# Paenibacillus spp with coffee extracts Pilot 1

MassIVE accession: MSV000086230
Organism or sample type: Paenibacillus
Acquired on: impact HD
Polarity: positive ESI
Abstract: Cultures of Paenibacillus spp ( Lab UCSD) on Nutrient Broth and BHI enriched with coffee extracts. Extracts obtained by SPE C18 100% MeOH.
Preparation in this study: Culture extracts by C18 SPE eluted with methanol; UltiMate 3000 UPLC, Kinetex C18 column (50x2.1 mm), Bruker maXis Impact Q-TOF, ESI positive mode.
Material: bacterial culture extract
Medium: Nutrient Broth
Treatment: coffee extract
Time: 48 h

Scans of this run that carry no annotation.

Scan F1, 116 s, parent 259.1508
mz 70.032 intens 123, mz 84.013 intens 45, mz 84.050 intens 728, mz 86.065 intens 136, mz 91.024 intens 50, mz 98.032 intens 84, mz 98.946 intens 1000, mz 103.025 intens 128, mz 107.024 intens 63, mz 110.043 intens 139, mz 115.060 intens 49, mz 116.044 intens 157, mz 116.960 intens 495, mz 120.055 intens 854, mz 129.076 intens 152, mz 130.061 intens 216, mz 132.932 intens 76, mz 134.972 intens 233, mz 136.051 intens 80, mz 150.946 intens 64, mz 152.984 intens 65, mz 155.061 intens 50, mz 156.055 intens 40, mz 156.083 intens 49, mz 167.061 intens 42

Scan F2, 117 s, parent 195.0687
mz 83.029 intens 78, mz 109.012 intens 46, mz 110.044 intens 263, mz 123.017 intens 131, mz 138.042 intens 1000, mz 154.051 intens 63, mz 195.068 intens 263

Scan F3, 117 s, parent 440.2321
mz 70.032 intens 295, mz 84.050 intens 135, mz 86.029 intens 131, mz 86.066 intens 148, mz 110.043 intens 121, mz 120.055 intens 117, mz 127.061 intens 797, mz 128.064 intens 71, mz 129.077 intens 210, mz 130.061 intens 108, mz 136.051 intens 175, mz 143.058 intens 181, mz 147.090 intens 105, mz 155.059 intens 1000, mz 156.059 intens 125, mz 169.113 intens 105, mz 171.056 intens 196, mz 171.092 intens 106, mz 173.071 intens 227, mz 173.108 intens 80, mz 175.098 intens 100, mz 183.130 intens 220, mz 197.110 intens 89, mz 211.126 intens 252, mz 212.086 intens 107, mz 212.125 intens 96, mz 227.122 intens 333, mz 244.113 intens 71, mz 250.140 intens 102, mz 255.131 intens 138, mz 266.100 intens 80, mz 270.110 intens 92, mz 312.155 intens 79, mz 343.108 intens 95, mz 361.119 intens 162, mz 425.211 intens 126

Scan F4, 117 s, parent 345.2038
mz 70.032 intens 93, mz 72.048 intens 230, mz 84.050 intens 110, mz 86.066 intens 530, mz 98.946 intens 127, mz 110.044 intens 296, mz 116.959 intens 59, mz 120.054 intens 56, mz 127.061 intens 67, mz 129.077 intens 219, mz 132.076 intens 42, mz 141.079 intens 52, mz 143.094 intens 1000, mz 144.097 intens 69, mz 155.059 intens 42, mz 171.092 intens 130, mz 175.087 intens 159, mz 185.144 intens 44, mz 195.066 intens 45

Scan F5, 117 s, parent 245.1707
mz 69.036 intens 72, mz 70.031 intens 76, mz 84.013 intens 63, mz 84.049 intens 184, mz 86.065 intens 1000, mz 91.024 intens 70, mz 95.030 intens 43, mz 103.027 intens 102, mz 110.044 intens 70, mz 120.053 intens 218, mz 125.045 intens 43, mz 130.039 intens 165, mz 132.075 intens 42, mz 144.057 intens 43, mz 146.036 intens 55, mz 154.049 intens 84, mz 172.091 intens 61, mz 181.078 intens 81, mz 200.088 intens 56

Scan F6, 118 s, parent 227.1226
mz 68.016 intens 244, mz 72.011 intens 159, mz 80.018 intens 53, mz 86.029 intens 1000, mz 86.065 intens 161, mz 94.036 intens 48, mz 114.028 intens 402, mz 114.064 intens 475, mz 124.086 intens 65, mz 125.045 intens 189, mz 126.027 intens 63, mz 136.087 intens 527, mz 141.042 intens 42, mz 143.058 intens 128, mz 153.079 intens 49, mz 153.116 intens 191, mz 154.100 intens 122, mz 169.040 intens 62, mz 170.047 intens 540, mz 181.077 intens 75, mz 181.113 intens 63, mz 182.097 intens 67, mz 183.129 intens 46, mz 199.126 intens 358, mz 210.094 intens 63, mz 225.108 intens 48, mz 227.122 intens 990

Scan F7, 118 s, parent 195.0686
mz 83.029 intens 63, mz 110.044 intens 247, mz 123.016 intens 153, mz 138.042 intens 1000, mz 139.045 intens 41, mz 195.068 intens 261

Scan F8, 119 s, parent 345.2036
mz 70.031 intens 73, mz 72.048 intens 221, mz 84.050 intens 136, mz 86.065 intens 627, mz 98.946 intens 146, mz 110.044 intens 304, mz 116.959 intens 70, mz 120.054 intens 83, mz 127.062 intens 109, mz 129.077 intens 310, mz 130.062 intens 44, mz 141.077 intens 74, mz 143.094 intens 1000, mz 144.097 intens 81, mz 169.077 intens 44, mz 171.092 intens 145, mz 175.088 intens 160, mz 185.146 intens 41, mz 186.105 intens 75, mz 189.104 intens 71, mz 301.094 intens 44, mz 319.106 intens 46

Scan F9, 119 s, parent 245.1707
mz 69.037 intens 75, mz 70.031 intens 57, mz 84.049 intens 81, mz 86.065 intens 1000, mz 110.043 intens 77, mz 120.055 intens 200, mz 125.047 intens 40, mz 129.077 intens 57, mz 130.040 intens 76, mz 154.049 intens 111, mz 181.077 intens 93, mz 186.073 intens 40, mz 197.072 intens 43

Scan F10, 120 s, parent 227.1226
mz 68.016 intens 242, mz 72.011 intens 148, mz 80.018 intens 62, mz 86.029 intens 1000, mz 86.066 intens 173, mz 94.035 intens 42, mz 114.028 intens 371, mz 114.064 intens 423, mz 124.086 intens 51, mz 125.045 intens 192, mz 126.028 intens 56, mz 136.088 intens 525, mz 141.042 intens 42, mz 143.058 intens 125, mz 153.080 intens 44, mz 153.116 intens 173, mz 154.100 intens 107, mz 169.040 intens 54, mz 170.047 intens 517, mz 181.077 intens 68, mz 181.114 intens 56, mz 182.098 intens 67, mz 199.125 intens 298, mz 210.095 intens 58, mz 227.122 intens 865

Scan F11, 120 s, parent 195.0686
mz 83.029 intens 72, mz 109.012 intens 44, mz 110.043 intens 245, mz 123.017 intens 153, mz 138.042 intens 1000, mz 139.045 intens 43, mz 195.069 intens 263

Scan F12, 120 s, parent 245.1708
mz 69.036 intens 89, mz 70.031 intens 87, mz 84.013 intens 55, mz 84.049 intens 116, mz 86.066 intens 1000, mz 87.068 intens 67, mz 103.025 intens 51, mz 110.045 intens 48, mz 120.054 intens 142, mz 129.076 intens 40, mz 154.051 intens 88, mz 181.077 intens 82

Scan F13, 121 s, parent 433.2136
mz 70.032 intens 358, mz 84.013 intens 135, mz 84.049 intens 174, mz 86.029 intens 181, mz 86.065 intens 299, mz 110.044 intens 347, mz 112.059 intens 191, mz 115.060 intens 140, mz 116.044 intens 314, mz 120.054 intens 1000, mz 121.058 intens 191, mz 127.061 intens 307, mz 129.077 intens 572, mz 136.051 intens 96, mz 143.057 intens 98, mz 143.094 intens 108, mz 155.059 intens 200, mz 156.055 intens 142, mz 158.070 intens 565, mz 159.071 intens 116, mz 171.056 intens 161, mz 175.099 intens 405, mz 180.082 intens 160, mz 186.071 intens 109, mz 188.052 intens 97, mz 195.068 intens 215, mz 197.110 intens 113, mz 203.083 intens 97, mz 204.088 intens 104, mz 211.126 intens 251, mz 227.122 intens 298, mz 231.097 intens 714, mz 232.098 intens 121, mz 244.151 intens 119, mz 286.148 intens 101, mz 433.214 intens 861

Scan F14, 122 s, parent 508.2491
mz 70.032 intens 238, mz 84.050 intens 216, mz 86.065 intens 174, mz 110.044 intens 1000, mz 111.047 intens 113, mz 116.044 intens 81, mz 120.054 intens 209, mz 127.061 intens 308, mz 129.077 intens 474, mz 136.051 intens 346, mz 143.057 intens 84, mz 155.059 intens 293, mz 156.056 intens 148, mz 169.113 intens 117, mz 171.054 intens 133, mz 173.071 intens 119, mz 175.098 intens 87, mz 183.129 intens 72, mz 187.088 intens 67, mz 189.067 intens 100, mz 195.068 intens 90, mz 195.094 intens 83, mz 197.110 intens 133, mz 209.084 intens 81, mz 213.105 intens 258, mz 226.102 intens 124, mz 227.098 intens 377, mz 227.118 intens 196, mz 228.099 intens 92, mz 244.114 intens 123, mz 310.164 intens 293, mz 391.202 intens 231, mz 392.206 intens 79, mz 407.221 intens 142, mz 419.197 intens 127, mz 508.247 intens 236

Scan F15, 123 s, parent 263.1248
mz 70.031 intens 85, mz 84.049 intens 49, mz 103.026 intens 141, mz 110.043 intens 51, mz 116.044 intens 191, mz 120.054 intens 1000, mz 121.057 intens 82

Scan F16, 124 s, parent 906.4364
mz 155.059 intens 52, mz 163.017 intens 53, mz 226.104 intens 64, mz 244.115 intens 57, mz 268.117 intens 68, mz 286.125 intens 37, mz 339.155 intens 40, mz 378.172 intens 38, mz 396.182 intens 91, mz 414.192 intens 97, mz 493.239 intens 184, mz 494.241 intens 39, mz 511.248 intens 685, mz 512.250 intens 159, mz 513.251 intens 52, mz 535.245 intens 45, mz 568.274 intens 73, mz 606.291 intens 37, mz 663.312 intens 103, mz 681.322 intens 191, mz 682.323 intens 64, mz 778.377 intens 921, mz 779.380 intens 335, mz 780.380 intens 88, mz 831.406 intens 58, mz 835.398 intens 70, mz 906.436 intens 1000

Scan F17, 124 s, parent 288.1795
mz 70.032 intens 52, mz 72.048 intens 372, mz 84.051 intens 56, mz 86.065 intens 697, mz 110.043 intens 117, mz 120.054 intens 107, mz 129.077 intens 1000, mz 130.079 intens 41, mz 132.077 intens 49, mz 143.094 intens 315, mz 195.066 intens 42, mz 227.123 intens 87

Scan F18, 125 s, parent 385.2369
mz 70.032 intens 420, mz 72.048 intens 91, mz 84.049 intens 90, mz 86.066 intens 235, mz 98.946 intens 325, mz 110.044 intens 156, mz 116.960 intens 118, mz 120.054 intens 241, mz 127.061 intens 133, mz 129.077 intens 216, mz 134.972 intens 75, mz 136.051 intens 303, mz 138.042 intens 194, mz 143.092 intens 59, mz 155.060 intens 124, mz 156.054 intens 62, mz 169.112 intens 250, mz 173.070 intens 70, mz 175.098 intens 60, mz 183.129 intens 1000, mz 184.131 intens 152, mz 189.103 intens 214, mz 195.069 intens 973, mz 197.110 intens 211, mz 211.127 intens 352, mz 212.129 intens 67, mz 215.120 intens 72, mz 227.121 intens 75, mz 283.084 intens 68, mz 286.163 intens 494, mz 287.164 intens 66, mz 301.094 intens 228, mz 319.108 intens 149, mz 325.097 intens 60, mz 343.108 intens 227, mz 361.120 intens 223

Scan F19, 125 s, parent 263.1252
mz 70.032 intens 79, mz 84.050 intens 48, mz 103.026 intens 146, mz 110.043 intens 89, mz 116.044 intens 232, mz 120.054 intens 1000, mz 121.058 intens 75

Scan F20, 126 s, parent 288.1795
mz 72.048 intens 430, mz 84.050 intens 57, mz 86.066 intens 619, mz 87.069 intens 43, mz 110.044 intens 98, mz 120.055 intens 58, mz 129.077 intens 1000, mz 130.080 intens 66, mz 132.076 intens 44, mz 143.094 intens 351, mz 227.122 intens 72

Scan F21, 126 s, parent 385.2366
mz 70.032 intens 352, mz 72.048 intens 76, mz 84.050 intens 99, mz 86.065 intens 166, mz 98.031 intens 48, mz 98.946 intens 170, mz 110.044 intens 153, mz 112.060 intens 43, mz 116.959 intens 103, mz 120.054 intens 164, mz 127.061 intens 121, mz 129.077 intens 156, mz 136.051 intens 196, mz 138.041 intens 149, mz 155.059 intens 80, mz 169.112 intens 310, mz 170.115 intens 45, mz 173.072 intens 48, mz 175.097 intens 63, mz 183.129 intens 1000, mz 184.132 intens 106, mz 189.104 intens 262, mz 195.069 intens 751, mz 197.110 intens 174, mz 211.126 intens 310, mz 212.129 intens 42, mz 227.123 intens 60, mz 265.072 intens 53, mz 283.084 intens 79, mz 286.163 intens 480, mz 287.165 intens 82, mz 301.096 intens 186, mz 319.108 intens 178, mz 325.095 intens 51, mz 343.109 intens 167, mz 361.120 intens 94

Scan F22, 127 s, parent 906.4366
mz 155.059 intens 43, mz 163.017 intens 57, mz 171.055 intens 42, mz 189.068 intens 51, mz 226.103 intens 62, mz 227.123 intens 43, mz 244.114 intens 50, mz 268.115 intens 118, mz 286.128 intens 42, mz 339.159 intens 42, mz 396.180 intens 86, mz 414.191 intens 108, mz 456.205 intens 51, mz 493.237 intens 194, mz 494.240 intens 47, mz 511.248 intens 658, mz 512.251 intens 174, mz 535.249 intens 51, mz 568.273 intens 110, mz 606.292 intens 36, mz 663.313 intens 110, mz 664.312 intens 43, mz 681.322 intens 210, mz 682.325 intens 58, mz 683.336 intens 41, mz 778.374 intens 802, mz 779.378 intens 333, mz 780.380 intens 69, mz 831.407 intens 50, mz 835.397 intens 68, mz 904.451 intens 36, mz 906.436 intens 1000

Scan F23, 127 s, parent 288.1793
mz 70.032 intens 51, mz 72.048 intens 557, mz 84.050 intens 55, mz 86.065 intens 644, mz 87.070 intens 46, mz 110.043 intens 95, mz 120.054 intens 64, mz 129.077 intens 1000, mz 130.079 intens 59, mz 132.076 intens 65, mz 143.094 intens 338, mz 227.122 intens 70

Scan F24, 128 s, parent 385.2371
mz 70.032 intens 350, mz 72.048 intens 57, mz 84.049 intens 59, mz 86.065 intens 118, mz 98.031 intens 46, mz 98.947 intens 92, mz 110.043 intens 106, mz 116.959 intens 45, mz 120.054 intens 75, mz 127.061 intens 66, mz 129.077 intens 131, mz 136.052 intens 97, mz 138.042 intens 95, mz 155.060 intens 46, mz 169.112 intens 290, mz 175.097 intens 47, mz 183.129 intens 1000, mz 184.132 intens 153, mz 189.104 intens 249, mz 195.069 intens 517, mz 197.109 intens 177, mz 211.126 intens 387, mz 212.129 intens 61, mz 265.072 intens 58, mz 283.084 intens 101, mz 286.164 intens 570, mz 287.165 intens 89, mz 301.095 intens 204, mz 302.100 intens 51, mz 319.107 intens 125, mz 343.107 intens 159, mz 361.120 intens 70

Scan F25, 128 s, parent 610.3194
mz 70.031 intens 173, mz 84.050 intens 66, mz 86.029 intens 100, mz 86.066 intens 91, mz 110.044 intens 96, mz 127.061 intens 1000, mz 128.063 intens 85, mz 129.076 intens 221, mz 136.051 intens 67, mz 155.059 intens 927, mz 156.060 intens 151, mz 171.055 intens 262, mz 183.130 intens 244, mz 189.067 intens 209, mz 211.126 intens 135, mz 226.101 intens 73, mz 227.123 intens 271, mz 244.115 intens 90, mz 250.105 intens 146, mz 268.116 intens 258, mz 286.128 intens 243, mz 286.165 intens 439, mz 325.140 intens 203, mz 343.108 intens 256, mz 343.152 intens 101, mz 353.210 intens 167, mz 361.120 intens 117, mz 381.204 intens 117, mz 422.196 intens 78, mz 456.241 intens 360, mz 457.243 intens 139, mz 535.283 intens 169, mz 536.288 intens 75, mz 553.296 intens 262, mz 554.296 intens 116, mz 610.320 intens 728

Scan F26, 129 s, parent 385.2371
mz 70.032 intens 373, mz 72.048 intens 91, mz 84.050 intens 52, mz 86.066 intens 160, mz 98.031 intens 44, mz 98.946 intens 90, mz 110.043 intens 77, mz 120.054 intens 55, mz 127.061 intens 52, mz 129.077 intens 99, mz 136.051 intens 59, mz 138.042 intens 73, mz 155.059 intens 53, mz 169.112 intens 278, mz 183.129 intens 1000, mz 184.132 intens 142, mz 189.104 intens 262, mz 195.069 intens 396, mz 197.110 intens 180, mz 211.126 intens 360, mz 212.128 intens 66, mz 265.073 intens 62, mz 283.082 intens 97, mz 286.164 intens 553, mz 287.167 intens 83, mz 301.096 intens 189, mz 319.107 intens 147, mz 325.095 intens 47, mz 343.107 intens 138, mz 361.120 intens 55

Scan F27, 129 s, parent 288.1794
mz 70.031 intens 53, mz 72.047 intens 448, mz 84.049 intens 68, mz 86.066 intens 644, mz 110.044 intens 93, mz 120.055 intens 110, mz 129.077 intens 1000, mz 130.039 intens 45, mz 130.078 intens 61, mz 132.077 intens 83, mz 143.094 intens 354, mz 156.056 intens 43, mz 227.123 intens 72

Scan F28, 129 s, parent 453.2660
mz 86.029 intens 54, mz 86.066 intens 64, mz 127.061 intens 84, mz 153.116 intens 81, mz 155.059 intens 51, mz 181.113 intens 158, mz 199.126 intens 41, mz 227.123 intens 1000, mz 228.126 intens 169

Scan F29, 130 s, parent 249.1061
mz 70.032 intens 470, mz 83.030 intens 106, mz 84.012 intens 56, mz 84.050 intens 462, mz 86.066 intens 145, mz 91.025 intens 80, mz 93.014 intens 89, mz 95.031 intens 94, mz 98.946 intens 74, mz 109.036 intens 63, mz 110.043 intens 1000, mz 120.054 intens 125, mz 121.054 intens 64, mz 127.060 intens 68, mz 129.078 intens 168, mz 130.075 intens 68, mz 133.037 intens 87, mz 136.053 intens 101, mz 138.042 intens 147, mz 144.058 intens 59, mz 146.037 intens 73, mz 156.054 intens 198, mz 159.069 intens 74, mz 162.034 intens 65, mz 162.081 intens 61, mz 163.066 intens 67, mz 163.102 intens 84, mz 165.080 intens 59, mz 172.059 intens 55, mz 173.064 intens 61, mz 176.100 intens 226, mz 190.067 intens 57, mz 195.068 intens 166, mz 204.095 intens 61, mz 214.057 intens 68, mz 231.108 intens 248

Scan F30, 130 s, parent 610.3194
mz 70.032 intens 167, mz 86.065 intens 54, mz 127.061 intens 951, mz 128.065 intens 62, mz 129.077 intens 126, mz 143.058 intens 60, mz 155.059 intens 1000, mz 156.061 intens 110, mz 171.056 intens 206, mz 183.130 intens 281, mz 189.068 intens 114, mz 189.103 intens 57, mz 211.126 intens 148, mz 227.122 intens 153, mz 228.082 intens 55, mz 244.113 intens 69, mz 250.104 intens 142, mz 268.115 intens 273, mz 286.127 intens 160, mz 286.163 intens 476, mz 287.166 intens 76, mz 325.140 intens 175, mz 343.108 intens 128, mz 343.153 intens 59, mz 343.189 intens 69, mz 353.210 intens 161, mz 381.204 intens 110, mz 422.197 intens 77, mz 456.240 intens 441, mz 457.244 intens 124, mz 507.288 intens 83, mz 535.285 intens 194, mz 536.288 intens 77, mz 553.295 intens 277, mz 554.298 intens 98, mz 610.318 intens 785

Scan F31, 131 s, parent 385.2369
mz 70.032 intens 405, mz 72.048 intens 79, mz 84.049 intens 57, mz 86.065 intens 152, mz 98.031 intens 45, mz 98.946 intens 61, mz 110.044 intens 70, mz 120.054 intens 57, mz 127.061 intens 78, mz 129.077 intens 64, mz 136.052 intens 72, mz 155.060 intens 61, mz 169.112 intens 281, mz 183.129 intens 1000, mz 184.132 intens 115, mz 189.104 intens 231, mz 195.069 intens 187, mz 197.110 intens 158, mz 211.126 intens 353, mz 212.129 intens 50, mz 227.122 intens 43, mz 265.072 intens 55, mz 283.083 intens 64, mz 286.163 intens 516, mz 287.166 intens 80, mz 301.095 intens 172, mz 319.106 intens 104, mz 343.108 intens 96

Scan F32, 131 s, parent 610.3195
mz 70.032 intens 164, mz 86.029 intens 51, mz 110.043 intens 52, mz 127.061 intens 1000, mz 128.065 intens 93, mz 129.077 intens 116, mz 155.059 intens 889, mz 156.061 intens 123, mz 171.056 intens 213, mz 183.129 intens 276, mz 189.067 intens 100, mz 189.104 intens 49, mz 211.127 intens 173, mz 227.122 intens 131, mz 250.105 intens 122, mz 268.115 intens 287, mz 269.118 intens 60, mz 286.128 intens 128, mz 286.164 intens 451, mz 287.167 intens 88, mz 325.140 intens 191, mz 326.142 intens 55, mz 343.109 intens 99, mz 343.189 intens 52, mz 353.210 intens 173, mz 354.213 intens 55, mz 381.205 intens 101, mz 422.195 intens 69, mz 456.240 intens 422, mz 457.243 intens 130, mz 507.289 intens 62, mz 535.285 intens 184, mz 536.287 intens 87, mz 553.296 intens 285, mz 554.297 intens 99, mz 610.319 intens 686

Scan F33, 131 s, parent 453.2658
mz 86.029 intens 54, mz 86.065 intens 67, mz 127.061 intens 96, mz 153.116 intens 92, mz 155.059 intens 61, mz 181.113 intens 158, mz 199.126 intens 46, mz 227.123 intens 1000, mz 228.126 intens 160

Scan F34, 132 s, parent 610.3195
mz 70.032 intens 170, mz 86.030 intens 47, mz 127.061 intens 1000, mz 128.065 intens 81, mz 129.077 intens 89, mz 155.059 intens 957, mz 156.061 intens 101, mz 171.055 intens 195, mz 183.129 intens 297, mz 189.068 intens 64, mz 189.105 intens 46, mz 211.127 intens 159, mz 227.123 intens 75, mz 228.081 intens 56, mz 250.104 intens 148, mz 268.116 intens 283, mz 268.152 intens 44, mz 269.118 intens 48, mz 286.128 intens 102, mz 286.164 intens 457, mz 287.166 intens 90, mz 325.141 intens 175, mz 343.108 intens 43, mz 343.188 intens 59, mz 353.210 intens 178, mz 354.213 intens 47, mz 381.206 intens 101, mz 422.197 intens 68, mz 456.241 intens 397, mz 457.244 intens 120, mz 507.291 intens 59, mz 535.285 intens 181, mz 536.288 intens 66, mz 553.297 intens 269, mz 554.300 intens 105, mz 610.319 intens 622

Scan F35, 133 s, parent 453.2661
mz 70.032 intens 76, mz 86.029 intens 73, mz 86.066 intens 95, mz 110.043 intens 42, mz 127.061 intens 152, mz 129.077 intens 66, mz 153.116 intens 107, mz 155.059 intens 93, mz 171.055 intens 50, mz 181.077 intens 44, mz 181.114 intens 194, mz 199.126 intens 52, mz 209.111 intens 49, mz 227.123 intens 1000, mz 228.126 intens 168

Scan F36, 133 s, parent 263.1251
mz 70.032 intens 97, mz 103.025 intens 167, mz 116.044 intens 212, mz 120.055 intens 1000, mz 121.058 intens 74

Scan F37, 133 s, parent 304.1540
mz 70.032 intens 78, mz 72.048 intens 202, mz 84.050 intens 79, mz 86.066 intens 221, mz 110.044 intens 108, mz 118.039 intens 72, mz 120.054 intens 46, mz 127.061 intens 61, mz 129.076 intens 72, mz 130.040 intens 57, mz 132.057 intens 84, mz 143.094 intens 145, mz 144.058 intens 121, mz 146.037 intens 499, mz 147.040 intens 55, mz 155.059 intens 50, mz 157.111 intens 57, mz 159.070 intens 145, mz 170.038 intens 52, mz 188.051 intens 1000, mz 189.054 intens 104, mz 205.080 intens 57

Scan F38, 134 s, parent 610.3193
mz 70.032 intens 170, mz 86.029 intens 44, mz 127.061 intens 1000, mz 128.064 intens 94, mz 129.077 intens 76, mz 155.059 intens 919, mz 156.061 intens 96, mz 171.056 intens 195, mz 183.130 intens 280, mz 189.068 intens 83, mz 189.104 intens 56, mz 195.131 intens 44, mz 211.091 intens 43, mz 211.127 intens 154, mz 227.122 intens 42, mz 228.082 intens 57, mz 250.104 intens 134, mz 268.116 intens 243, mz 268.152 intens 51, mz 286.128 intens 97, mz 286.164 intens 458, mz 287.166 intens 68, mz 325.140 intens 173, mz 343.188 intens 65, mz 353.209 intens 175, mz 354.211 intens 52, mz 381.205 intens 106, mz 422.196 intens 59, mz 456.241 intens 411, mz 457.243 intens 117, mz 507.291 intens 62, mz 535.284 intens 184, mz 536.288 intens 75, mz 553.296 intens 270, mz 554.299 intens 98, mz 610.319 intens 611

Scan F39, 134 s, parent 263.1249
mz 70.032 intens 122, mz 103.026 intens 152, mz 110.043 intens 56, mz 116.044 intens 212, mz 120.054 intens 1000, mz 121.058 intens 69

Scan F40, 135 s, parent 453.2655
mz 70.032 intens 215, mz 84.050 intens 124, mz 86.029 intens 131, mz 86.066 intens 187, mz 110.043 intens 204, mz 112.060 intens 50, mz 120.054 intens 147, mz 127.061 intens 481, mz 129.077 intens 239, mz 136.050 intens 164, mz 141.078 intens 74, mz 143.058 intens 93, mz 153.116 intens 147, mz 155.059 intens 335, mz 156.056 intens 94, mz 169.076 intens 56, mz 169.112 intens 48, mz 171.055 intens 125, mz 173.072 intens 65, mz 175.098 intens 66, mz 181.077 intens 321, mz 181.114 intens 275, mz 182.080 intens 46, mz 182.117 intens 45, mz 183.129 intens 66, mz 189.068 intens 67, mz 195.069 intens 51, mz 209.111 intens 90, mz 215.122 intens 48, mz 226.102 intens 79, mz 227.123 intens 1000, mz 228.126 intens 177, mz 229.085 intens 55, mz 229.136 intens 87, mz 268.117 intens 53, mz 302.159 intens 75
